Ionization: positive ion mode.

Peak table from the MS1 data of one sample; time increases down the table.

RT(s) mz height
4 114.969 1.2e1
6 163.946 1.3e1
9 241.886 1.1e1
11 142.963 1.8e1
12 145.933 2.5e1
12 143.959 1.8e1
14 112.960 1.3e1
14 107.948 1.2e1
16 128.952 4.4e1
17 143.957 2.1e1
17 112.953 1.1e1
18 112.957 1.6e1
18 117.933 2.2e1
19 135.948 1.3e1
19 114.967 1.5e1
20 142.962 1.4e1
20 145.930 2.4e1
21 118.943 1.5e1
23 195.920 1.2e1
24 143.964 2.1e1
25 145.933 2.9e1
25 139.964 1.3e1
26 117.936 2.3e1
28 130.969 4.1e1
29 135.947 1.6e1
29 143.958 2.7e1
30 107.951 1.4e1
30 156.967 1.1e1
30 145.930 2.6e1
32 128.954 3.5e1
34 139.967 1.4e1
34 130.966 4.5e1
36 135.945 1.8e1
36 186.961 2.2e1
37 118.947 1.4e1
37 186.954 1.9e1
38 128.952 3.3e1
38 117.936 2.0e1
41 146.166 5.6e1
41 203.924 2.1e1
42 117.947 5.0e1
42 445.824 5.0e1
42 483.847 3.9e1
42 105.004 3.0e1
43 100.026 4.9e1
43 446.821 4.9e1
43 612.882 3.8e1
43 496.902 3.7e1
43 330.850 3.7e1
43 133.000 3.4e1
43 116.987 3.4e1
43 232.926 3.3e1
43 298.939 2.8e1
43 267.926 2.6e1
43 757.828 2.5e1
43 784.808 2.3e1
43 788.794 1.9e1
43 513.801 1.6e1
43 760.816 1.2e1
43 687.804 1.1e1
43 256.939 5.9e1
43 412.919 5.2e1
43 526.899 5.1e1
43 524.898 4.4e1
43 557.846 4.2e1
43 498.905 3.0e1
43 443.870 3.0e1
43 149.953 3.0e1
43 156.014 2.5e1
43 599.802 2.4e1
43 587.816 2.2e1
43 170.063 1.3e1
43 930.732 1.1e1
44 674.813 5.1e1
44 525.898 4.9e1
44 327.894 4.4e1
44 272.947 3.2e1
44 113.967 2.7e1
44 115.990 2.6e1
44 328.892 2.2e1
44 110.320 1.7e1
44 266.934 1.2e1
44 123.041 3.2e1
44 645.843 2.9e1
51 298.996 3.9e1
52 120.068 3.4e1
52 177.061 3.8e1
52 221.029 1.7e1
53 118.087 3.7e1
53 388.902 2.7e1
54 159.051 3.3e1
54 176.893 2.6e1
55 1202.237 3.6e1
56 414.045 3.1e1
56 115.039 2.5e1
56 1067.300 6.0e1
56 264.022 5.3e1
56 134.044 5.2e1
56 133.060 4.2e1
56 187.108 3.4e1
56 305.141 2.2e1
57 322.084 5.8e1
57 219.099 5.8e1
57 112.050 5.6e1
57 836.121 4.6e1
57 728.138 3.7e1
57 644.170 3.5e1
57 1203.232 3.2e1
58 799.118 5.3e1
58 455.006 5.2e1
58 130.085 4.9e1
58 386.024 4.2e1
58 314.079 3.2e1
58 518.999 3.4e1
58 258.114 1.5e1
59 897.075 4.7e1
59 554.958 4.4e1
59 537.079 2.0e1
59 210.942 4.2e1
59 174.894 3.5e1
59 495.015 2.9e1
59 494.018 2.1e1
60 314.976 3.1e1
60 518.006 2.5e1
60 591.015 2.3e1
60 212.849 3.1e1
60 995.040 2.1e1
60 636.941 1.6e1
60 486.035 1.4e1
60 538.984 1.2e1
60 215.020 1.2e1
61 212.843 3.1e1
61 487.041 1.2e1
61 222.938 2.6e1
61 304.152 2.2e1
61 531.060 1.9e1
62 837.134 1.7e1
62 433.016 1.5e1
62 305.134 1.4e1
63 776.116 1.5e1
63 592.997 1.2e1
64 495.014 3.3e1
64 261.041 2.6e1
64 130.968 1.2e1
64 280.946 2.8e1
66 143.033 1.1e1
66 285.926 1.5e1
66 286.926 1.2e1
66 159.949 1.2e1
67 115.041 1.2e1
67 227.019 2.8e1
68 169.012 4.3e1
68 243.992 1.6e1
68 157.014 2.4e1
68 275.993 2.1e1
68 113.963 1.8e1
68 348.067 1.6e1
68 212.846 1.1e1
69 322.966 2.2e1
69 138.057 1.9e1
69 299.960 1.1e1
70 277.971 4.5e1
70 205.953 2.5e1
70 102.056 1.1e1
70 143.035 1.6e1
70 495.007 1.5e1
71 334.964 1.5e1
72 362.999 4.5e1
72 147.077 2.6e1
72 113.967 2.5e1
73 325.042 3.4e1
73 113.964 2.5e1
73 396.036 2.4e1
73 128.950 1.6e1
73 115.035 1.1e1
74 141.958 2.5e1
74 127.037 1.3e1
75 130.967 1.7e1
75 115.039 1.2e1
76 130.051 3.3e1
77 157.020 2.6e1
77 184.073 1.3e1
77 189.037 1.2e1
78 247.044 3.2e1
78 147.079 1.7e1
78 152.058 4.6e1
78 127.042 1.7e1
79 365.103 4.4e1
79 396.032 2.0e1
79 139.026 1.6e1
79 145.963 1.7e1
79 115.040 1.7e1
79 242.561 1.5e1
79 406.994 1.4e1
80 136.062 5.8e1
80 490.968 1.6e1
80 143.037 1.2e1
81 124.041 2.0e1
81 364.068 5.3e1
81 113.961 2.1e1
